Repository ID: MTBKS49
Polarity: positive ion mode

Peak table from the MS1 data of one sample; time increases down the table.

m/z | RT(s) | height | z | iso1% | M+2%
949.522 | 841 | 5.9e1 | - | - | -
947.498 | 841 | 5.7e1 | - | - | -
892.467 | 842 | 1.1e2 | - | - | -
623.263 | 842 | 9.4e1 | - | - | -
446.204 | 842 | 8.1e1 | 2 | 43 | -
182.958 | 842 | 7.8e1 | - | - | -
694.405 | 842 | 6.6e1 | - | - | -
792.414 | 842 | 6.5e1 | - | - | -
335.144 | 842 | 5.4e1 | - | - | -
791.398 | 842 | 1.0e2 | - | - | -
861.484 | 842 | 9.2e1 | - | - | -
821.475 | 842 | 8.0e1 | - | - | -
953.571 | 843 | 9.9e1 | - | - | -
610.442 | 843 | 9.4e1 | - | - | -
918.978 | 843 | 8.9e1 | - | - | -
675.402 | 843 | 7.0e1 | - | - | -
706.401 | 843 | 5.9e1 | - | - | -
963.512 | 843 | 2.1e2 | - | - | -
884.549 | 843 | 1.5e2 | 1 | 59 | -
853.440 | 843 | 1.2e2 | - | - | -
959.559 | 843 | 1.1e2 | - | - | -
444.184 | 843 | 7.9e1 | 2 | 48 | -
831.452 | 843 | 7.6e1 | - | - | -
735.383 | 843 | 6.3e1 | - | - | -
887.951 | 843 | 6.1e1 | - | - | -
490.716 | 843 | 6.0e1 | - | - | -
839.511 | 843 | 5.9e1 | - | - | -
809.441 | 843 | 5.9e1 | - | - | -
727.463 | 843 | 5.6e1 | - | - | -
898.570 | 844 | 1.9e2 | - | - | -
789.469 | 844 | 1.4e2 | - | - | -
737.323 | 844 | 1.0e2 | - | - | -
673.276 | 844 | 9.2e1 | - | - | -
491.215 | 844 | 7.4e1 | - | - | -
893.472 | 844 | 7.0e1 | - | - | -
512.230 | 844 | 6.6e1 | - | - | -
780.520 | 844 | 1.8e2 | - | - | -
887.414 | 844 | 1.6e2 | - | - | -
888.446 | 844 | 1.2e2 | - | - | -
897.440 | 844 | 1.2e2 | - | - | -
